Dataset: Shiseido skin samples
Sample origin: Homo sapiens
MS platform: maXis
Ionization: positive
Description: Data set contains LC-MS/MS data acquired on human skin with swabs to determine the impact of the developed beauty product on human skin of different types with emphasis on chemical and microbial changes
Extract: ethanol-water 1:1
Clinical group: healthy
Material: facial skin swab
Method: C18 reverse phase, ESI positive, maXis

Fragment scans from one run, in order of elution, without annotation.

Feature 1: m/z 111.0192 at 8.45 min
<mz>88.002</mz><i>0.673</i>; <mz>97.010</mz><i>1.000</i>; <mz>98.961</mz><i>0.782</i>; <mz>109.025</mz><i>0.632</i>

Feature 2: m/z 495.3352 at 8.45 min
<mz>82.947</mz><i>0.274</i>; <mz>85.103</mz><i>0.253</i>; <mz>107.071</mz><i>0.216</i>; <mz>177.117</mz><i>0.211</i>; <mz>230.000</mz><i>0.201</i>; <mz>255.278</mz><i>0.274</i>; <mz>303.037</mz><i>0.237</i>; <mz>355.985</mz><i>0.248</i>; <mz>481.257</mz><i>0.206</i>; <mz>495.342</mz><i>1.000</i>

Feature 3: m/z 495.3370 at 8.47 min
<mz>141.164</mz><i>0.238</i>; <mz>157.035</mz><i>0.220</i>; <mz>243.788</mz><i>0.200</i>; <mz>302.834</mz><i>0.275</i>; <mz>334.772</mz><i>0.299</i>; <mz>342.834</mz><i>0.174</i>; <mz>371.797</mz><i>0.191</i>; <mz>430.386</mz><i>0.212</i>; <mz>481.259</mz><i>0.409</i>; <mz>495.337</mz><i>1.000</i>

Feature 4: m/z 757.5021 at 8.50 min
<mz>331.213</mz><i>0.127</i>; <mz>349.261</mz><i>0.125</i>; <mz>371.262</mz><i>0.139</i>; <mz>613.380</mz><i>0.253</i>; <mz>617.770</mz><i>0.125</i>; <mz>676.465</mz><i>0.125</i>; <mz>715.709</mz><i>0.120</i>; <mz>754.432</mz><i>0.153</i>; <mz>755.098</mz><i>0.147</i>; <mz>757.508</mz><i>1.000</i>

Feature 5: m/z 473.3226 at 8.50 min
<mz>162.909</mz><i>0.595</i>; <mz>192.907</mz><i>0.570</i>; <mz>284.808</mz><i>0.587</i>; <mz>284.831</mz><i>0.504</i>; <mz>305.131</mz><i>0.579</i>; <mz>364.819</mz><i>0.760</i>; <mz>367.654</mz><i>0.834</i>; <mz>375.778</mz><i>0.611</i>; <mz>470.253</mz><i>0.595</i>; <mz>473.323</mz><i>1.000</i>

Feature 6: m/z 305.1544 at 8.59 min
<mz>107.069</mz><i>0.044</i>; <mz>187.146</mz><i>0.034</i>; <mz>238.880</mz><i>0.046</i>; <mz>239.901</mz><i>0.033</i>; <mz>239.992</mz><i>0.052</i>; <mz>258.110</mz><i>0.030</i>; <mz>281.909</mz><i>0.029</i>; <mz>285.280</mz><i>0.034</i>; <mz>288.831</mz><i>0.033</i>; <mz>305.158</mz><i>1.000</i>

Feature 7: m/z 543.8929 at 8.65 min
<mz>133.085</mz><i>0.463</i>; <mz>140.065</mz><i>0.491</i>; <mz>153.092</mz><i>0.448</i>; <mz>173.995</mz><i>0.421</i>; <mz>197.221</mz><i>0.799</i>; <mz>256.272</mz><i>0.598</i>; <mz>313.312</mz><i>0.804</i>; <mz>525.286</mz><i>1.000</i>; <mz>535.895</mz><i>0.458</i>; <mz>543.896</mz><i>0.603</i>

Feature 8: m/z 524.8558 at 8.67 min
<mz>117.094</mz><i>0.131</i>; <mz>190.903</mz><i>0.732</i>; <mz>218.919</mz><i>0.106</i>; <mz>255.267</mz><i>0.118</i>; <mz>273.222</mz><i>0.101</i>; <mz>276.864</mz><i>0.164</i>; <mz>298.243</mz><i>0.150</i>; <mz>351.239</mz><i>0.171</i>; <mz>384.743</mz><i>0.160</i>; <mz>524.862</mz><i>1.000</i>

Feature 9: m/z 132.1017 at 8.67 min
<mz>86.097</mz><i>0.501</i>; <mz>86.124</mz><i>0.353</i>; <mz>99.587</mz><i>0.042</i>; <mz>109.511</mz><i>0.309</i>; <mz>132.104</mz><i>1.000</i>

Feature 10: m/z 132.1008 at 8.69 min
<mz>86.092</mz><i>0.075</i>; <mz>87.098</mz><i>0.417</i>; <mz>100.965</mz><i>0.092</i>; <mz>101.059</mz><i>0.092</i>; <mz>112.017</mz><i>1.000</i>; <mz>121.023</mz><i>0.683</i>; <mz>132.099</mz><i>0.504</i>

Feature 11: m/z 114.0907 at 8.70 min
<mz>113.060</mz><i>0.166</i>; <mz>114.066</mz><i>0.394</i>; <mz>114.091</mz><i>1.000</i>

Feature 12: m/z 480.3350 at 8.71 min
<mz>117.090</mz><i>0.207</i>; <mz>227.123</mz><i>0.136</i>; <mz>255.270</mz><i>0.205</i>; <mz>258.914</mz><i>0.200</i>; <mz>349.208</mz><i>0.155</i>; <mz>377.777</mz><i>0.067</i>; <mz>451.246</mz><i>0.207</i>; <mz>451.285</mz><i>0.238</i>; <mz>478.344</mz><i>0.107</i>; <mz>480.342</mz><i>1.000</i>

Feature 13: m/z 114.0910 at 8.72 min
<mz>110.517</mz><i>0.210</i>; <mz>114.090</mz><i>1.000</i>

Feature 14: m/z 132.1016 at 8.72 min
<mz>86.102</mz><i>0.890</i>; <mz>108.915</mz><i>0.110</i>; <mz>109.018</mz><i>0.899</i>; <mz>111.019</mz><i>1.000</i>; <mz>116.970</mz><i>0.605</i>; <mz>118.966</mz><i>0.752</i>; <mz>132.100</mz><i>0.707</i>

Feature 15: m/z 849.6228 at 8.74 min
<mz>220.126</mz><i>0.043</i>; <mz>317.942</mz><i>0.039</i>; <mz>523.954</mz><i>0.064</i>; <mz>590.391</mz><i>0.060</i>; <mz>669.475</mz><i>0.042</i>; <mz>685.402</mz><i>0.044</i>; <mz>807.995</mz><i>0.102</i>; <mz>808.041</mz><i>0.055</i>; <mz>846.603</mz><i>0.047</i>; <mz>849.626</mz><i>1.000</i>

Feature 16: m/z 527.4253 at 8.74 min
<mz>117.093</mz><i>0.078</i>; <mz>145.101</mz><i>0.050</i>; <mz>159.119</mz><i>0.074</i>; <mz>190.900</mz><i>0.169</i>; <mz>191.903</mz><i>0.067</i>; <mz>252.872</mz><i>0.034</i>; <mz>321.081</mz><i>0.038</i>; <mz>463.739</mz><i>0.038</i>; <mz>525.361</mz><i>0.042</i>; <mz>527.426</mz><i>1.000</i>

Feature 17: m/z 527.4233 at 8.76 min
<mz>89.058</mz><i>0.066</i>; <mz>135.096</mz><i>0.072</i>; <mz>148.923</mz><i>0.059</i>; <mz>190.901</mz><i>0.298</i>; <mz>199.122</mz><i>0.046</i>; <mz>227.131</mz><i>0.046</i>; <mz>390.770</mz><i>0.045</i>; <mz>447.294</mz><i>0.059</i>; <mz>525.342</mz><i>0.045</i>; <mz>527.429</mz><i>1.000</i>

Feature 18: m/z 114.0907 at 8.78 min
<mz>113.073</mz><i>0.158</i>; <mz>114.024</mz><i>0.168</i>; <mz>114.091</mz><i>1.000</i>

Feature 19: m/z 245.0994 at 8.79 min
<mz>169.125</mz><i>0.133</i>; <mz>209.152</mz><i>0.064</i>; <mz>245.101</mz><i>1.000</i>

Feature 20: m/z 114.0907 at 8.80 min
<mz>97.082</mz><i>0.127</i>; <mz>114.092</mz><i>1.000</i>

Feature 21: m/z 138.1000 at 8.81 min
<mz>137.066</mz><i>0.037</i>; <mz>137.105</mz><i>0.303</i>; <mz>138.070</mz><i>0.416</i>; <mz>138.100</mz><i>1.000</i>

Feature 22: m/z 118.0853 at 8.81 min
<mz>75.954</mz><i>0.087</i>; <mz>113.960</mz><i>0.135</i>; <mz>118.087</mz><i>1.000</i>

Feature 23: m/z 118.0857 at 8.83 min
<mz>117.061</mz><i>0.180</i>; <mz>118.086</mz><i>1.000</i>; <mz>118.123</mz><i>0.134</i>; <mz>118.161</mz><i>0.022</i>

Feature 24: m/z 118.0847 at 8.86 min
<mz>116.977</mz><i>0.148</i>; <mz>117.984</mz><i>0.102</i>; <mz>118.085</mz><i>1.000</i>

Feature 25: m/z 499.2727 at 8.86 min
<mz>90.974</mz><i>0.334</i>; <mz>117.087</mz><i>0.297</i>; <mz>208.909</mz><i>0.250</i>; <mz>284.815</mz><i>0.351</i>; <mz>320.854</mz><i>0.341</i>; <mz>382.378</mz><i>0.281</i>; <mz>431.030</mz><i>0.253</i>; <mz>451.266</mz><i>0.324</i>; <mz>491.365</mz><i>0.260</i>; <mz>499.278</mz><i>1.000</i>

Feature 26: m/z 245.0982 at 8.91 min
<mz>124.081</mz><i>0.221</i>; <mz>133.971</mz><i>0.240</i>; <mz>175.001</mz><i>0.137</i>; <mz>179.978</mz><i>0.146</i>; <mz>204.146</mz><i>0.248</i>; <mz>245.102</mz><i>1.000</i>

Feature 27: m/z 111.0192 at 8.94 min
<mz>88.003</mz><i>1.000</i>

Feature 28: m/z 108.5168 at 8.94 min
<mz>99.511</mz><i>1.000</i>; <mz>106.398</mz><i>0.143</i>

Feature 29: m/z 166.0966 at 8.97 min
<mz>85.047</mz><i>0.108</i>; <mz>87.106</mz><i>0.027</i>; <mz>112.078</mz><i>0.140</i>; <mz>124.089</mz><i>0.205</i>; <mz>166.095</mz><i>1.000</i>

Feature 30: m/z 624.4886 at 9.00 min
<mz>89.060</mz><i>0.298</i>; <mz>179.119</mz><i>0.309</i>; <mz>189.108</mz><i>0.302</i>; <mz>195.121</mz><i>0.337</i>; <mz>267.037</mz><i>0.348</i>; <mz>308.223</mz><i>0.784</i>; <mz>309.274</mz><i>0.312</i>; <mz>313.304</mz><i>0.614</i>; <mz>384.800</mz><i>0.351</i>; <mz>622.029</mz><i>1.000</i>
